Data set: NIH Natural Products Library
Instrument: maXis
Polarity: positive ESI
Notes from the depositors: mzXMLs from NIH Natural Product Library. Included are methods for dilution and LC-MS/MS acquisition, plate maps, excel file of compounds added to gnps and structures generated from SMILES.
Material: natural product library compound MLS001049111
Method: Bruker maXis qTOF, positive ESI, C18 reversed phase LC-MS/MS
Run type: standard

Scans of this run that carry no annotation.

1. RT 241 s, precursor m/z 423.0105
strong (>30%): 107.0640 135.0542 136.0646 143.8857 146.0592 159.9530 229.0926 257.0766 341.0389
medium (5-30%): 121.0437 146.0232 148.0504 173.0639 179.1223 189.0863 190.1030 203.0265 208.9565 217.0663 227.1057 228.0725 233.0420 238.1484 245.0840 245.1173 257.1185 266.0931 285.1087 289.1016 339.0992 367.0939 379.1681 379.2026 407.1350 407.1832 421.2609

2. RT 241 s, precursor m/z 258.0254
strong (>30%): 230.0798
medium (5-30%): 130.0626 143.0537 143.0727 149.8917 157.0863 167.0684 169.1172 174.0602 183.0620 184.0750 185.0773 186.0925 190.0508 194.0501 195.1468 197.9706 213.0646 213.0849 218.8115 220.0674 227.1505 228.0678 229.0641 231.0914
weak (<5%): 136.9244 151.9357 157.1736

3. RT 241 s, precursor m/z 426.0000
strong (>30%): 103.0577 107.0599 121.0663 132.0847 135.0532 136.0714 177.0585 178.1194 189.0753 189.0972 190.0755 201.0602 205.0543 206.0427 217.0457 217.1190 222.1064 231.9511 239.0060 239.0768 243.1096 255.1021 263.1370 265.1004 267.1198 273.1093 285.1052 289.1062 290.8333 328.0938 339.1118 345.3526 367.1151 407.1461 407.1714 409.1667

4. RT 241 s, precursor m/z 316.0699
strong (>30%): 160.0881 215.8919 271.1545
medium (5-30%): 107.0601 119.0595 123.1196 133.0627 134.0679 145.0746 160.0562 161.0877 202.9781 209.0197 230.9368 250.9391 270.1045 284.1684 297.2974 301.2501

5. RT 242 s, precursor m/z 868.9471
strong (>30%): 466.0817 468.0778
medium (5-30%): 188.0258 265.2527 300.9289 329.2521 467.0796
weak (<5%): 160.9942 190.0179 200.0045 206.0293 214.0127 292.9040 314.9225 317.7011 367.0470 379.0320 383.4465 399.0233 399.0551 403.9804 416.0380 422.9229 423.0375 426.1346 426.1831 446.7095 450.4063 467.2963 467.9597 469.0856 469.2264 473.0020 473.1331 518.8954 692.7469

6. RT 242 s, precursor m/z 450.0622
strong (>30%): 160.0871
medium (5-30%): 106.0657 132.0796 140.0653 146.0255 146.8082 149.0230 152.0682 152.0878 160.0209 160.0386 161.0902 162.0921 203.1086 212.0896 240.9669 247.0730 265.9241 272.9545 276.9080 279.0683 281.1001 294.2374 298.1697 319.0115 406.1796 429.2084 448.1746

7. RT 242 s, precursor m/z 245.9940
strong (>30%): 159.0305 188.0356 216.0283 231.0543 232.0556
medium (5-30%): 95.0896 120.0123 129.0640 157.0564 174.0547 180.9274 183.7844 185.0466 187.9112 189.0259 202.0520 204.7827 215.8159 217.0297 217.0545 218.0349 232.1785 236.7467

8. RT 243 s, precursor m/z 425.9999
strong (>30%): 135.0587 136.0644 139.0495 205.0475 339.1152
medium (5-30%): 132.0809 143.0012 147.0276 150.0232 152.9406 173.0584 175.0724 182.0374 189.0493 189.1272 191.0370 199.0754 214.1087 214.1815 227.1114 234.0411 235.8838 245.0782 245.1152 246.0790 247.0916 257.0799 258.0861 260.1044 279.0548 285.1286 326.8151 326.8763 330.0071 343.3211 357.1014

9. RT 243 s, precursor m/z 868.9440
strong (>30%): 466.0819 468.0760
medium (5-30%): 177.9918 188.0119 203.0886 216.8227 228.0452 246.0290 270.7884 296.9096 350.7735 355.2497 363.0648 388.6551 404.8727 414.8208 421.0746 442.1861 448.1827 450.4018 465.2295 465.7878 466.1486 467.0840 467.9121 469.0775 469.2520 470.1104 470.1515 481.2749 484.1347 488.8054
weak (<5%): 206.0520 397.2162 471.6954 509.6966

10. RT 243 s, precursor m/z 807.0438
strong (>30%): 336.1228 404.1579 405.1616
medium (5-30%): 251.0668 278.0884 279.0696 337.1245 338.1310
weak (<5%): 144.1244 172.1406 280.0713 306.0289 312.1839 319.7227 335.9305 339.1189 397.1686 400.2326 406.1709 426.1395 427.1429 427.2806 803.9518

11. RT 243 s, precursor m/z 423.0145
strong (>30%): 107.0612 124.9927 134.9889 135.0521 136.0848 147.0662 147.0880 180.0610 205.0455 208.0538 229.0833 233.0647 245.0809 251.0673 258.0797 260.1012 261.1100 272.0968 307.0569 329.0352 331.2050 339.0956 340.0909 342.2009 367.1053 385.1904 408.1673 421.1563
medium (5-30%): 135.1739 157.0937 207.0388 256.0342 279.0648 336.1274 342.2599 383.7036

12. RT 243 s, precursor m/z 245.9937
strong (>30%): 95.9357 184.0342 188.0340 216.0300 231.0492 232.0535
medium (5-30%): 115.0520 132.0406 139.1481 156.0378 160.0385 163.0843 185.0384 185.1277 189.0423 191.9210 205.0504 206.0320 214.0475 217.9378 233.0556 234.8243

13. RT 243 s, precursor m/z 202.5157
strong (>30%): 100.9371 102.0459 115.0541 120.9451 126.0429 141.0657 151.0561 151.9822 153.0720 154.0799 158.9727 163.0487 165.0703 167.0451 176.0561 177.0663 178.0788 183.0780 184.0758 186.9574 192.0589 193.0698 195.0786 198.0601
medium (5-30%): 103.0738 152.0386 178.0370

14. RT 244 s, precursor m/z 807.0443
strong (>30%): 336.1210 404.1612
medium (5-30%): 99.0670 135.0027 146.9769 251.0742 258.2108 263.0658 278.0782 292.0835 306.9278 309.9619 313.1200 335.8392 337.1298 338.1300 355.9928 384.9638 403.9921 405.1636 405.3053 409.2013 418.1310 426.1329 426.1672 427.0955 427.1448 514.9492 523.0927 548.7966 561.7878 595.3141 609.8535 638.7039 718.2205 794.7404

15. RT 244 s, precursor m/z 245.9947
strong (>30%): 188.0337 216.0276 231.0498 232.0577
medium (5-30%): 104.0453 104.0582 108.0652 109.0253 130.0607 130.9565 132.0395 138.9063 141.9986 142.0202 156.0452 159.0178 159.8270 160.0406 160.0838 174.0495 184.0427 185.0411 189.0355 190.0370 205.0703 206.0434 208.2318 208.7923 214.0417 217.0303 231.1241
weak (<5%): 231.2301 231.7600

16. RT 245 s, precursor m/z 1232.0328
strong (>30%): 426.1385
medium (5-30%): 246.0071 293.1866 306.1647 349.7455 381.1386 425.2014 427.1483 436.3379 442.1233 511.1354 575.9765 630.6964 706.6502 724.4800 860.8256 866.6339 905.9211 911.9515 921.7505 923.7880 924.1631 931.7842 1032.7208 1033.1493 1099.9137 1107.1071 1228.9828 1230.0197
weak (<5%): 872.9910

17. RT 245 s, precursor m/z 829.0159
strong (>30%): 426.1389 427.1484
medium (5-30%): 288.7260 335.9344 340.8882 350.9007 351.1691 359.0866 393.7968 400.1972 409.7173 428.1949 440.8775 448.8281 503.1177 505.9565 522.8521 527.9570 531.0392 532.7881 549.8328 593.9946 599.0452 611.0344 615.7961 620.7400 628.0258 655.6917 656.0280 671.9726 695.9883 700.8906 731.6771 821.9470
weak (<5%): 430.4408 464.6849

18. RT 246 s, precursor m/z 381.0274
strong (>30%): 245.9325 265.0957
medium (5-30%): 137.1528 146.0206 147.0278 149.0571 156.9467 159.1184 159.1360 164.0951 164.9861 165.9948 170.9964 177.0533 183.1563 185.1279 201.0659 209.2356 218.9529 232.1028 238.2774 239.8807 239.9701 247.0950 248.0815 266.0999 275.3240

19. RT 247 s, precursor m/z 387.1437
strong (>30%): 116.1413 149.0159 151.9628 179.9011 205.1319 208.9335 221.9198 233.8831 265.0974 292.8975 319.1967 321.1269 332.8629 375.0710
medium (5-30%): 115.0094 178.1192 204.9367 267.1039

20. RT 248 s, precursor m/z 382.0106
strong (>30%): 103.0557 146.0231 265.0951
medium (5-30%): 125.1353 125.9559 130.0586 132.0477 145.0316 145.9534 146.0496 147.0245 149.0547 150.8778 163.0513 165.8410 186.1095 198.0828 200.0287 200.1241 201.8711 209.0543 216.0266 220.0823 222.0828 222.1362 222.8814 234.0840 238.1054 242.9081 248.0721 264.0840 266.0974 267.1070 309.8676 321.1256 349.1246

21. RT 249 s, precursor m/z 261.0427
strong (>30%): 146.0737 161.0586 183.8574 189.0891 204.0729
medium (5-30%): 101.8832 103.0558 121.0612 146.8806 159.0808 162.0618 176.0843 186.9467 194.9162 205.0777 207.7614 258.8960

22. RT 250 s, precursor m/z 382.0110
strong (>30%): 146.0225 265.0969
medium (5-30%): 103.0533 103.9264 109.0671 128.8787 132.0453 147.0251 163.0512 164.0517 189.0972 199.8542 223.0983 265.0569 265.1627 266.1002 293.0574 293.0935 294.1009 373.8344
weak (<5%): 98.0685 124.1664 126.0385 128.9465 146.0616 169.1716 177.0956 189.8972 220.1118 222.0976 231.0487 247.0834 256.7993 267.1003 295.1873 331.2052

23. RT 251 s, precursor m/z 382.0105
strong (>30%): 146.0233 265.0955
medium (5-30%): 103.0235 103.0559 103.0916 107.9330 118.0442 131.0501 145.0381 148.0359 150.1185 162.9955 163.0477 187.0829 201.0942 205.8951 207.0677 212.7598 220.0716 241.9784 247.0817 253.8038 266.1001 267.1005 302.0626 302.0972
weak (<5%): 120.0451 124.8660 127.9878 147.0278 194.0923 195.9122 225.1274 249.7331 264.8414 264.8673

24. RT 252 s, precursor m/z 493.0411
strong (>30%): 146.0226 265.0962 293.0935
medium (5-30%): 103.0541 112.0775 130.0872 163.0487 266.0992 294.0941
weak (<5%): 101.8631 120.0473 131.0729 131.0934 144.1652 149.0206 152.8768 163.7943 164.0543 201.1214 221.0962 230.1058 232.0724 243.1376 255.7384 258.1855 265.1653 267.0986 275.0813 281.9150 312.0682 336.8032 378.8384 383.1895 402.0986 426.1011 472.9156

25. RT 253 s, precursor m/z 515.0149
strong (>30%): 120.9386 146.0159 152.0707 181.8067 184.0274 198.0967 202.1115 223.1113 237.0597 249.0542 256.9493 265.0966 277.0870 279.0717 314.0862 318.0703 342.8606 343.1260 353.1524 354.1630 358.1142 362.0041 386.1053 390.4350 393.0743 399.1229 404.1291 425.2018 439.9879 448.3686 459.8836 467.9685 488.9115 512.2300
medium (5-30%): 282.9117 416.1965

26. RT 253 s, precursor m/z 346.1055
strong (>30%): 116.0726 133.8399 174.0774 177.0241 230.1383
medium (5-30%): 97.9837 120.0800 124.9683 135.0399 156.8869 158.1258 163.0514 172.1225 182.0161 185.9331 198.0491 201.0010 219.0354 228.0875 230.0938 231.1393 256.7643 256.8313 258.0064 258.2238 261.3001 276.1833 286.1917 321.0304 321.1588 332.9607
weak (<5%): 174.1942 183.0298

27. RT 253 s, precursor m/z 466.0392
strong (>30%): 99.0646 130.0835 131.0751 131.9973 177.0983 177.8513 186.0172 186.0606 195.0690 209.0456 251.0716 256.0695 256.9398 261.9600 278.0818 280.0667 282.1456 303.0371 305.0586 310.9511 314.1390 323.0699 334.2221 336.1323 337.1393 366.0102 399.1825 403.0770 446.2723
medium (5-30%): 121.8421 155.9758 293.0949 349.0910 389.1932 443.0659 452.2330

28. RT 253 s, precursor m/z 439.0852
strong (>30%): 107.0580 115.0542 129.0482 159.0607 160.0915 161.0928 174.0836 191.1186 201.0574 205.0763 217.0951 218.0936 233.0406 235.0969 238.8738 242.0867 253.2238 257.0664 288.1700 289.1728 317.1552 373.9654
medium (5-30%): 97.9699 108.0612 137.0549 146.0640 175.0753 189.1164 192.0343 215.1119 223.0032 236.2326 280.0234 281.0568 302.8759 323.0913

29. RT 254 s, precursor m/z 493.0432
strong (>30%): 265.0963
medium (5-30%): 112.0754 130.0857 146.0226 163.0498 266.0983 293.0905
weak (<5%): 247.0831 267.0988 294.0948

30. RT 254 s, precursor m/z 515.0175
strong (>30%): 184.8272 185.0303 199.0978 223.1063 265.0959 315.0770 358.1151 359.1379 386.1115 404.1125
medium (5-30%): 114.1018 130.0856 150.0573 175.0303 177.0477 186.0414 186.1962 198.0377 198.0853 207.7725 221.0989 228.8664 239.0655 245.2086 257.0844 270.0847 293.0947 303.0488 307.1614 332.3722 336.1930 346.8111 351.0046 372.6920 386.1400 452.7193
